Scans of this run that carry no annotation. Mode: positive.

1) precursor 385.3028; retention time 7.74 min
121.100 [46.94]
129.071 [47.96]
172.111 [46.94]
197.049 [44.91]
213.128 [51.02]
232.208 [48.98]
258.133 [50.00]
272.150 [50.00]
273.026 [76.51]
323.206 [46.94]
326.208 [56.11]
338.139 [46.94]
346.123 [52.04]
346.286 [46.94]
359.187 [47.96]
379.237 [57.16]
383.220 [71.42]
383.335 [100.00]

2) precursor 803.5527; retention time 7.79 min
226.948 [22.73]
354.103 [20.56]
359.881 [17.44]
366.242 [31.77]
368.197 [20.24]
369.202 [30.53]
385.238 [25.85]
386.135 [100.00]
387.142 [18.07]
432.213 [25.24]
460.151 [20.56]
591.764 [17.44]
731.351 [42.36]
733.359 [22.73]
747.350 [18.99]
748.337 [25.85]
749.864 [21.18]
801.417 [27.40]

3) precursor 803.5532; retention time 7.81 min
310.135 [20.89]
354.167 [37.94]
366.237 [39.72]
367.251 [39.12]
368.197 [32.95]
369.206 [26.18]
383.211 [28.84]
386.136 [100.00]
394.196 [39.72]
427.248 [22.66]
460.155 [23.83]
719.352 [29.11]
731.343 [62.09]
747.350 [27.66]
799.424 [30.02]
801.386 [22.66]
801.457 [22.07]
801.546 [47.67]

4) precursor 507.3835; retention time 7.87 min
181.049 [60.98]
199.091 [41.42]
249.104 [66.88]
257.159 [34.33]
279.086 [36.11]
280.095 [39.06]
293.201 [47.35]
304.166 [33.15]
305.095 [53.25]
308.121 [100.00]
309.122 [62.73]
338.129 [48.53]
341.162 [81.12]
407.258 [36.11]
440.717 [36.70]
490.273 [43.81]
505.273 [47.96]
505.354 [33.74]

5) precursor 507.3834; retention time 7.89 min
181.047 [36.71]
197.044 [34.31]
221.153 [16.19]
249.107 [100.00]
250.112 [27.06]
255.128 [17.87]
292.190 [17.87]
293.201 [20.29]
308.122 [87.21]
337.129 [28.75]
338.131 [16.19]
340.112 [61.12]
341.164 [92.25]
342.167 [57.25]
349.230 [24.88]
407.278 [30.44]
446.177 [17.40]
489.281 [80.45]

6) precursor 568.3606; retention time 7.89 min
100.020 [28.89]
100.080 [29.48]
124.141 [34.68]
158.964 [28.33]
226.952 [61.28]
238.067 [28.33]
291.183 [28.89]
349.194 [31.79]
367.234 [39.30]
371.237 [28.33]
382.245 [30.64]
415.378 [33.53]
461.160 [48.54]
463.136 [42.76]
490.295 [38.74]
548.289 [34.10]
565.240 [100.00]
566.245 [40.47]

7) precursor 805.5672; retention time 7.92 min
94.034 [25.70]
163.074 [22.42]
177.089 [23.83]
209.131 [25.23]
275.092 [25.23]
278.143 [23.36]
339.094 [24.30]
344.251 [30.85]
367.153 [25.23]
396.209 [84.13]
461.161 [26.64]
462.174 [76.64]
519.334 [25.23]
668.430 [22.89]
801.558 [22.89]
803.404 [100.00]
803.552 [32.23]
803.664 [24.30]

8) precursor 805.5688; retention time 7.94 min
177.102 [17.51]
181.083 [17.51]
190.094 [24.24]
226.951 [26.93]
386.137 [20.54]
396.205 [37.03]
397.221 [28.28]
414.193 [19.19]
431.222 [23.56]
432.192 [18.86]
463.189 [21.55]
518.188 [23.23]
599.442 [18.51]
732.348 [17.84]
778.421 [23.23]
801.550 [17.84]
802.560 [18.51]
803.410 [100.00]

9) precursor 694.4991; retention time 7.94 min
140.052 [48.66]
142.981 [46.85]
194.112 [51.37]
202.143 [49.56]
288.918 [61.27]
341.160 [53.15]
344.260 [58.59]
366.205 [63.96]
367.247 [65.77]
380.221 [67.58]
398.224 [77.51]
399.227 [89.19]
417.193 [55.87]
515.325 [48.66]
622.298 [51.37]
636.323 [97.31]
691.455 [100.00]
692.386 [70.27]

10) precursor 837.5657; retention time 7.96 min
159.120 [32.83]
174.096 [47.18]
226.952 [73.31]
288.170 [31.79]
316.189 [38.46]
356.126 [30.26]
364.198 [41.02]
396.209 [52.82]
398.231 [100.00]
399.235 [42.06]
462.177 [49.24]
464.192 [43.58]
465.186 [32.32]
507.285 [31.28]
566.886 [44.62]
817.422 [32.83]
835.398 [54.85]
835.484 [40.01]

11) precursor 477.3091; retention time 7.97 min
141.060 [69.70]
156.139 [63.64]
170.058 [63.64]
181.121 [100.00]
189.165 [78.79]
198.098 [72.73]
216.177 [69.70]
249.083 [69.70]
289.130 [66.67]
291.170 [72.73]
293.140 [78.79]
303.181 [71.21]
309.200 [66.67]
319.151 [81.82]
336.812 [69.70]
351.269 [63.64]
367.151 [63.64]
475.197 [65.15]

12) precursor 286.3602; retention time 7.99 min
44.977 [25.90]
46.978 [24.12]
111.028 [22.33]
156.136 [100.00]
157.140 [22.33]
159.049 [24.56]
161.096 [22.33]
180.158 [25.46]
188.121 [23.21]
193.072 [28.57]
196.070 [32.60]
206.120 [75.92]
219.995 [25.46]
222.051 [26.34]
225.092 [23.21]
232.099 [47.77]
236.051 [22.77]
284.234 [23.68]

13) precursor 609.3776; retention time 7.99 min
121.117 [61.16]
235.131 [62.33]
279.154 [58.79]
310.903 [57.62]
365.151 [62.33]
472.892 [70.54]
476.217 [69.37]
485.244 [58.79]
515.239 [100.00]
518.855 [63.50]
538.299 [58.79]
551.250 [79.95]
577.288 [82.35]
578.809 [77.61]
592.264 [67.03]
606.324 [78.78]
606.375 [74.11]
607.315 [68.20]

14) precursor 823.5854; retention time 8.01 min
244.131 [16.76]
272.127 [12.68]
284.120 [11.90]
301.170 [12.68]
318.108 [12.05]
334.104 [22.38]
398.228 [12.52]
412.189 [16.43]
413.192 [16.91]
416.219 [16.12]
430.200 [63.55]
448.209 [100.00]
449.210 [12.05]
450.218 [15.50]
452.221 [12.21]
820.529 [12.83]
821.444 [47.59]
823.587 [12.05]

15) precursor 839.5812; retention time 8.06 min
202.118 [34.51]
219.097 [18.50]
234.090 [12.81]
258.149 [10.39]
287.159 [28.31]
316.189 [10.72]
318.112 [36.59]
380.217 [12.09]
384.215 [13.66]
385.220 [13.33]
398.228 [100.00]
399.230 [29.33]
432.214 [13.40]
464.188 [55.48]
465.194 [15.56]
671.312 [16.66]
819.450 [12.16]
837.412 [24.06]

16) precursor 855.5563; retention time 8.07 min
141.079 [59.76]
192.025 [49.48]
288.108 [46.38]
303.127 [52.57]
366.064 [100.00]
384.185 [54.62]
396.194 [46.38]
396.245 [47.43]
398.228 [64.91]
398.260 [46.38]
415.212 [49.48]
430.925 [54.62]
437.197 [47.43]
459.221 [48.43]
470.294 [62.86]
507.293 [76.29]
852.450 [81.43]
853.478 [74.19]

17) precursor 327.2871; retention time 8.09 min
87.992 [95.19]
107.084 [95.19]
176.116 [80.93]
178.051 [100.00]
179.134 [71.39]
196.134 [80.93]
201.123 [61.90]
244.126 [82.52]
260.151 [68.26]
276.163 [79.34]
283.124 [92.01]
283.201 [61.90]
285.779 [61.90]
286.309 [88.83]
287.123 [72.98]
292.002 [98.37]
308.703 [66.67]
325.209 [96.82]

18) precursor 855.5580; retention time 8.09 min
131.087 [52.10]
249.164 [50.00]
262.119 [48.95]
307.205 [50.00]
325.183 [52.10]
344.148 [57.29]
371.155 [83.31]
384.194 [54.17]
400.229 [64.59]
416.158 [55.22]
419.171 [53.12]
427.232 [60.41]
448.189 [76.05]
448.225 [50.00]
852.618 [57.29]
853.433 [100.00]
853.541 [53.12]
855.559 [54.17]

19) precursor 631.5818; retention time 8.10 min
173.152 [11.33]
194.054 [10.94]
217.179 [12.50]
225.098 [11.91]
247.164 [10.55]
253.198 [9.57]
261.050 [10.35]
323.259 [9.77]
327.229 [100.00]
328.228 [48.83]
329.237 [20.90]
345.236 [28.12]
346.242 [18.36]
430.914 [13.48]
497.933 [11.33]
532.731 [10.16]
534.491 [9.96]
628.483 [10.74]

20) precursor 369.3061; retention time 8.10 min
117.057 [2.80]
127.880 [2.86]
177.163 [3.16]
205.162 [2.74]
209.947 [3.28]
250.828 [3.28]
316.167 [3.22]
327.227 [100.00]
328.231 [32.13]
329.242 [2.86]
345.239 [14.72]
346.174 [3.16]
346.242 [7.36]
347.234 [2.74]
350.269 [3.10]
364.114 [2.92]
367.247 [3.59]
367.665 [3.16]

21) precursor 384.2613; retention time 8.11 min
152.943 [8.97]
165.025 [8.67]
191.185 [13.31]
208.082 [7.92]
228.080 [8.22]
272.065 [100.00]
273.069 [28.55]
290.083 [23.02]
314.708 [8.22]
316.121 [7.92]
317.914 [7.92]
327.225 [9.57]
328.229 [9.57]
337.857 [11.81]
345.239 [7.92]
358.131 [8.07]
369.274 [11.81]
384.258 [9.87]

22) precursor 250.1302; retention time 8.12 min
105.032 [8.71]
120.079 [5.48]
147.046 [8.82]
151.052 [5.59]
153.070 [6.88]
154.032 [5.81]
176.062 [15.48]
177.069 [16.13]
178.075 [8.60]
179.058 [9.57]
190.069 [5.59]
202.072 [5.59]
203.071 [27.32]
204.080 [37.30]
205.078 [10.32]
232.074 [100.00]
233.078 [17.64]
248.112 [5.59]

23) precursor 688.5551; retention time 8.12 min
141.995 [5.76]
169.112 [7.11]
272.065 [10.38]
298.152 [5.76]
322.218 [7.90]
323.685 [5.98]
325.268 [11.85]
327.230 [19.41]
339.170 [6.21]
345.234 [9.37]
381.215 [6.43]
384.191 [100.00]
385.193 [43.46]
386.194 [7.22]
402.204 [8.24]
507.284 [6.09]
617.397 [6.32]
671.511 [6.77]

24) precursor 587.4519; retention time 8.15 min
158.962 [69.22]
166.082 [60.24]
176.058 [69.22]
180.133 [69.22]
219.149 [61.53]
245.154 [66.68]
272.121 [100.00]
286.315 [64.10]
306.143 [60.24]
348.132 [82.03]
361.158 [62.81]
365.072 [66.68]
396.254 [65.39]
406.713 [71.80]
432.238 [71.80]
448.238 [71.80]
459.312 [60.24]
545.396 [62.81]

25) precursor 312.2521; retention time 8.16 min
159.064 [1.57]
179.126 [1.01]
180.135 [1.48]
227.095 [1.09]
228.103 [100.00]
229.105 [9.94]
230.100 [4.13]
246.112 [1.12]
310.181 [1.61]

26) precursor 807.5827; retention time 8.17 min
288.107 [42.52]
349.160 [45.51]
366.238 [100.00]
367.248 [47.92]
368.199 [91.64]
380.224 [61.72]
382.230 [44.31]
385.195 [44.91]
414.207 [79.64]
416.223 [73.09]
432.217 [81.46]
434.237 [54.49]
445.190 [65.30]
507.290 [43.12]
665.362 [60.47]
705.363 [43.12]
789.426 [44.91]
805.432 [47.33]

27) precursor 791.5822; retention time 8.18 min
209.060 [40.86]
254.124 [36.63]
349.130 [46.51]
382.225 [48.59]
384.218 [55.65]
385.205 [40.16]
427.245 [80.31]
428.219 [100.00]
429.218 [59.88]
433.181 [45.80]
483.174 [64.12]
484.299 [40.86]
503.353 [39.45]
507.294 [42.27]
512.272 [37.33]
571.347 [52.82]
789.427 [52.82]
789.497 [64.12]

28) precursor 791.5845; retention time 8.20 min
151.047 [41.61]
153.088 [38.42]
166.090 [42.41]
201.140 [39.22]
205.134 [60.80]
226.953 [60.80]
229.054 [38.42]
279.124 [43.21]
280.099 [38.42]
360.261 [40.80]
366.234 [52.81]
385.189 [40.80]
397.218 [41.61]
427.240 [100.00]
428.206 [62.41]
502.238 [39.22]
735.383 [57.63]
789.440 [75.22]

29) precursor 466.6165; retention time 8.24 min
137.059 [46.86]
159.065 [100.00]
165.089 [74.36]
167.108 [31.24]
172.117 [31.86]
175.111 [31.24]
199.006 [37.49]
204.077 [30.63]
219.113 [32.50]
222.146 [31.24]
247.136 [30.63]
262.916 [32.50]
269.213 [34.99]
291.230 [58.12]
360.202 [38.13]
408.283 [36.25]
464.275 [41.88]
464.731 [33.73]

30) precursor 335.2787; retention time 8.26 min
123.117 [29.68]
124.006 [30.30]
127.975 [28.38]
135.000 [29.03]
135.040 [74.81]
155.084 [27.74]
171.108 [32.25]
177.089 [33.54]
205.114 [27.74]
206.124 [28.38]
258.143 [29.03]
300.138 [32.89]
323.692 [31.60]
329.959 [30.95]
333.101 [30.30]
333.239 [100.00]
333.280 [30.30]
333.311 [30.30]

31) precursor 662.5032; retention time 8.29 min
216.074 [56.17]
226.950 [39.41]
277.215 [26.10]
285.142 [63.03]
300.138 [39.90]
340.184 [28.08]
366.240 [70.94]
369.203 [34.48]
384.192 [34.97]
400.228 [49.27]
401.231 [32.51]
564.295 [26.10]
591.301 [32.51]
592.306 [100.00]
593.302 [32.02]
605.356 [26.10]
621.236 [26.60]
660.377 [43.34]

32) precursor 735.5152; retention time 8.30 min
288.143 [65.36]
291.187 [71.30]
315.178 [100.00]
328.188 [91.11]
329.184 [89.12]
344.241 [53.45]
357.262 [67.32]
361.168 [78.24]
366.191 [68.31]
381.161 [66.32]
382.242 [54.44]
394.152 [88.12]
415.208 [72.26]
416.223 [75.25]
679.325 [77.24]
680.322 [88.12]
733.431 [80.23]
733.454 [60.38]

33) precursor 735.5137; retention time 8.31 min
187.074 [39.10]
226.951 [34.15]
286.141 [38.11]
315.181 [63.34]
324.193 [37.12]
328.189 [100.00]
356.165 [43.56]
361.168 [39.10]
362.170 [48.02]
394.146 [54.95]
415.215 [33.65]
429.257 [41.58]
445.208 [39.10]
679.319 [59.91]
680.320 [40.09]
732.441 [40.09]
733.350 [35.64]
733.392 [34.64]

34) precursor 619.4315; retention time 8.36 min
202.121 [44.43]
219.095 [13.75]
220.101 [13.75]
234.092 [35.34]
243.072 [18.70]
244.084 [16.23]
258.148 [18.57]
286.143 [13.48]
287.159 [27.50]
318.112 [45.27]
344.257 [25.72]
380.218 [14.44]
398.230 [100.00]
399.232 [16.23]
430.206 [19.25]
451.208 [18.15]
601.306 [17.33]
619.428 [14.17]

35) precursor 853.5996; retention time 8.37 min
138.063 [35.91]
226.955 [41.30]
248.107 [59.28]
287.157 [51.49]
290.110 [44.30]
330.241 [44.30]
344.265 [45.48]
366.242 [40.70]
372.249 [38.32]
390.264 [100.00]
398.228 [47.28]
406.143 [34.71]
432.195 [32.33]
464.195 [47.88]
474.267 [35.31]
766.187 [35.31]
850.409 [43.10]
851.449 [39.50]

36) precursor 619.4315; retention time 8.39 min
121.058 [29.60]
202.120 [98.05]
203.120 [30.58]
234.092 [35.43]
243.068 [68.45]
286.143 [28.63]
287.162 [56.80]
318.117 [53.41]
344.258 [54.34]
345.259 [38.35]
380.220 [60.65]
398.231 [100.00]
399.234 [71.37]
404.088 [28.14]
412.203 [35.92]
463.182 [28.14]
601.305 [33.02]
617.422 [33.48]

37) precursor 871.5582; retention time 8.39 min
148.072 [12.90]
191.104 [13.62]
202.121 [22.89]
219.099 [12.46]
234.093 [16.08]
244.125 [13.33]
287.162 [19.56]
290.115 [17.68]
350.083 [15.07]
380.221 [15.07]
385.222 [15.65]
398.229 [100.00]
399.232 [23.61]
400.193 [25.36]
412.188 [14.63]
430.195 [21.30]
431.210 [16.51]
464.188 [20.72]

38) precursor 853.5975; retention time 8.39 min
158.969 [25.32]
189.111 [37.33]
195.126 [24.04]
202.121 [34.34]
203.152 [22.32]
248.104 [31.77]
318.114 [35.61]
345.238 [24.89]
390.262 [100.00]
392.277 [26.18]
398.229 [48.08]
412.245 [26.61]
443.211 [22.32]
528.290 [22.32]
637.808 [22.74]
851.432 [30.90]
851.586 [29.60]
851.633 [27.03]

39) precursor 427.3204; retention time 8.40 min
136.122 [21.71]
156.020 [18.60]
158.011 [21.71]
172.096 [22.88]
181.102 [17.83]
205.125 [17.06]
205.191 [18.22]
233.064 [16.66]
245.125 [19.77]
250.098 [18.22]
278.204 [17.06]
349.233 [100.00]
349.325 [18.22]
350.237 [16.66]
384.197 [31.02]
398.202 [21.71]
425.210 [32.17]
425.285 [65.13]

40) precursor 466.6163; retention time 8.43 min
119.081 [42.23]
131.048 [41.38]
157.100 [42.23]
159.061 [62.94]
163.021 [38.78]
166.036 [42.23]
172.114 [63.79]
187.104 [50.86]
193.130 [53.45]
225.014 [39.66]
283.131 [43.09]
365.231 [100.00]
369.197 [49.14]
385.181 [50.00]
425.161 [86.18]
445.291 [43.09]
454.013 [43.97]
463.248 [39.66]

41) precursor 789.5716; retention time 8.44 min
173.100 [38.29]
201.208 [36.16]
300.138 [34.73]
328.140 [43.97]
334.100 [33.31]
349.237 [100.00]
373.157 [36.87]
380.210 [54.60]
393.075 [40.42]
414.212 [36.16]
446.176 [43.97]
448.186 [48.21]
449.192 [41.13]
461.271 [33.31]
463.315 [33.31]
489.281 [39.00]
734.383 [41.13]
787.429 [41.13]

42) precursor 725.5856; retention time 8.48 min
109.066 [1.31]
126.852 [1.31]
156.135 [2.47]
243.070 [1.60]
246.199 [1.34]
287.208 [1.36]
337.218 [1.34]
343.975 [1.57]
345.298 [1.31]
349.232 [5.22]
394.182 [1.39]
399.060 [1.42]
399.211 [100.00]
399.265 [3.17]
400.213 [22.80]
401.206 [10.76]
402.212 [4.30]
666.320 [1.47]

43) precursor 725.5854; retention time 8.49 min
74.109 [1.95]
148.977 [1.84]
156.136 [4.69]
160.070 [1.99]
174.144 [2.10]
243.076 [2.36]
257.070 [2.14]
347.254 [2.96]
349.235 [4.72]
350.235 [2.74]
397.218 [2.14]
399.211 [100.00]
399.355 [2.02]
400.210 [29.93]
401.206 [12.71]
402.217 [2.36]
403.200 [2.06]
723.375 [2.17]

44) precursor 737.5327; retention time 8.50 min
220.085 [11.99]
226.951 [11.62]
300.138 [12.73]
314.174 [14.57]
315.179 [24.54]
328.190 [16.04]
362.174 [11.62]
366.241 [11.62]
368.200 [20.65]
369.210 [14.39]
394.148 [27.30]
396.157 [13.83]
399.209 [100.00]
400.213 [18.63]
432.196 [24.89]
535.364 [11.07]
735.386 [13.65]
735.461 [13.28]

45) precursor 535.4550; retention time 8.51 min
151.144 [63.37]
171.116 [73.21]
179.049 [64.80]
209.083 [66.17]
213.169 [88.72]
277.093 [78.88]
329.161 [68.98]
331.143 [74.64]
376.178 [85.92]
382.235 [67.60]
395.212 [100.00]
439.194 [66.17]
485.013 [64.80]
505.328 [67.60]
532.043 [71.84]
533.233 [90.10]
533.365 [67.60]
533.444 [70.41]

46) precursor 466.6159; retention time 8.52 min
107.082 [37.80]
171.074 [37.80]
182.012 [36.30]
182.114 [32.60]
214.262 [31.11]
226.087 [33.34]
238.129 [31.87]
262.919 [61.49]
330.896 [32.60]
372.059 [37.04]
383.216 [38.53]
399.154 [40.76]
399.209 [100.00]
401.170 [31.11]
423.162 [32.60]
426.184 [31.87]
443.182 [32.60]
449.222 [34.08]

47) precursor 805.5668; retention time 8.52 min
161.086 [23.79]
193.089 [26.21]
318.110 [22.57]
362.923 [29.43]
385.216 [26.61]
396.206 [28.22]
398.239 [70.15]
399.213 [78.62]
400.205 [29.43]
432.210 [23.79]
451.243 [84.26]
452.246 [42.72]
453.259 [25.40]
481.295 [23.39]
737.395 [100.00]
738.409 [23.39]
739.416 [38.69]
749.356 [26.21]

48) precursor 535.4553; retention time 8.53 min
147.079 [54.74]
155.079 [55.80]
165.122 [54.74]
194.945 [49.47]
251.161 [100.00]
253.184 [50.53]
263.148 [50.53]
288.237 [54.74]
307.186 [98.94]
309.179 [55.80]
324.358 [65.28]
379.298 [51.59]
395.252 [63.15]
399.154 [55.80]
404.152 [54.74]
450.838 [48.41]
453.729 [58.95]
473.381 [48.41]

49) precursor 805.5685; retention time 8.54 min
219.099 [44.17]
226.949 [39.80]
234.084 [35.42]
244.132 [37.38]
328.142 [40.28]
366.185 [38.35]
382.172 [33.97]
396.197 [37.38]
398.152 [35.90]
398.228 [57.25]
399.210 [47.56]
400.213 [63.10]
431.180 [73.79]
451.243 [79.08]
466.182 [36.90]
737.389 [100.00]
749.356 [44.66]
803.410 [43.69]

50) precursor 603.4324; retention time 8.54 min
93.031 [39.45]
107.082 [37.34]
141.093 [40.14]
159.079 [36.63]
161.102 [38.03]
174.092 [54.92]
200.106 [33.80]
202.120 [100.00]
234.089 [45.77]
275.165 [33.80]
283.167 [39.45]
340.173 [36.63]
358.228 [36.63]
376.247 [40.14]
398.238 [70.45]
498.946 [37.34]
526.325 [34.51]
585.291 [41.54]

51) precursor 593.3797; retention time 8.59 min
156.144 [23.04]
159.112 [20.57]
195.113 [20.57]
227.154 [21.82]
234.092 [20.17]
386.178 [24.27]
408.247 [42.79]
409.249 [30.45]
410.232 [24.27]
431.182 [22.22]
445.195 [25.10]
447.210 [35.38]
460.221 [23.04]
505.220 [25.52]
524.820 [20.57]
533.250 [100.00]
534.255 [30.03]
590.409 [22.62]

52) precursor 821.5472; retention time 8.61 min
216.084 [10.10]
235.077 [16.11]
249.130 [10.68]
257.325 [10.49]
342.183 [10.49]
399.211 [100.00]
400.214 [20.19]
401.212 [23.69]
441.340 [10.68]
444.271 [14.95]
447.133 [10.10]
467.543 [14.95]
571.336 [12.62]
817.540 [12.43]
818.551 [11.07]
819.400 [10.49]
819.454 [12.62]
819.503 [13.59]

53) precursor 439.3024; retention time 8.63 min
149.137 [7.49]
184.817 [7.77]
188.061 [7.35]
202.962 [7.90]
235.072 [100.00]
236.074 [29.13]
265.209 [7.77]
311.184 [7.35]
324.147 [76.12]
325.150 [22.06]
334.150 [25.93]
347.679 [7.35]
347.791 [7.63]
365.224 [7.21]
401.145 [8.74]
404.793 [7.63]
437.238 [9.43]
437.294 [7.35]

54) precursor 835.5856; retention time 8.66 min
174.090 [40.84]
288.918 [40.84]
300.143 [42.73]
318.117 [55.87]
366.244 [42.28]
368.201 [55.41]
394.231 [100.00]
395.239 [35.69]
398.233 [62.45]
455.271 [37.09]
459.187 [53.07]
464.192 [79.33]
566.890 [36.17]
696.848 [37.57]
775.410 [53.07]
776.415 [54.47]
832.528 [47.92]
833.528 [39.44]

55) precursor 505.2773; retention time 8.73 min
166.082 [37.43]
195.054 [35.25]
259.074 [36.70]
311.163 [37.43]
321.241 [37.43]
345.168 [40.31]
353.230 [34.55]
428.213 [34.55]
438.178 [56.84]
445.169 [100.00]
448.203 [44.61]
462.300 [35.98]
502.437 [35.98]
503.178 [46.76]
503.266 [38.85]
503.315 [59.72]
503.386 [41.01]
503.418 [39.58]

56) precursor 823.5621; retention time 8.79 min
119.083 [66.14]
224.952 [80.01]
226.953 [67.67]
249.149 [76.89]
270.151 [76.89]
318.181 [67.67]
336.129 [67.67]
337.931 [69.25]
382.219 [78.48]
393.226 [70.78]
400.277 [72.31]
418.198 [66.14]
427.339 [70.78]
432.203 [75.37]
510.351 [67.67]
821.400 [100.00]
821.586 [95.35]
823.558 [69.25]

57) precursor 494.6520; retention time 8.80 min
105.068 [54.77]
113.059 [54.77]
151.152 [60.73]
161.097 [70.24]
164.154 [64.29]
207.071 [69.06]
209.045 [54.77]
226.950 [65.47]
261.109 [57.14]
270.334 [57.14]
284.137 [55.96]
288.927 [100.00]
331.153 [74.98]
355.178 [63.10]
359.206 [57.14]
387.423 [57.14]
430.785 [59.51]
479.306 [57.14]

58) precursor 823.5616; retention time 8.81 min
137.059 [55.89]
187.105 [44.11]
199.110 [54.92]
226.949 [100.00]
263.148 [47.07]
300.169 [47.07]
320.186 [49.02]
334.104 [53.91]
338.904 [50.00]
360.240 [50.98]
365.695 [50.00]
399.212 [47.07]
414.193 [52.93]
446.190 [53.91]
491.313 [45.08]
820.401 [45.08]
821.420 [90.17]
821.518 [64.71]

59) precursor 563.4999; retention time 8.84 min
104.009 [11.11]
109.101 [10.31]
142.045 [10.91]
165.094 [10.12]
232.803 [10.52]
237.126 [12.90]
239.163 [12.90]
288.924 [10.31]
333.230 [13.89]
366.236 [11.31]
377.203 [11.31]
395.212 [100.00]
401.130 [10.71]
414.188 [10.52]
465.285 [11.31]
549.400 [10.91]
561.098 [10.12]
561.301 [16.08]

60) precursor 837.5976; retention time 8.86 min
202.120 [13.89]
226.953 [34.73]
287.161 [18.88]
288.163 [18.45]
318.117 [17.14]
348.125 [17.14]
366.244 [14.32]
398.226 [23.87]
399.219 [15.62]
410.232 [18.22]
428.240 [57.27]
433.204 [21.70]
446.177 [26.04]
464.189 [100.00]
465.196 [24.95]
466.193 [39.29]
634.897 [16.71]
835.434 [29.72]

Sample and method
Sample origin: Cyanobacteria
Acquired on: maXis
Preparation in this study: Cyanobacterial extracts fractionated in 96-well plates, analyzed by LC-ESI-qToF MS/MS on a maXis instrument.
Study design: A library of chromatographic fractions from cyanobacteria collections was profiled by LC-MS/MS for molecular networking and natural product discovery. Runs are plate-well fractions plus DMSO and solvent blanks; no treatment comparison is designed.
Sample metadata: method: LC-ESI-qToF MS/MS, maXis
Project: Cyanobacteria
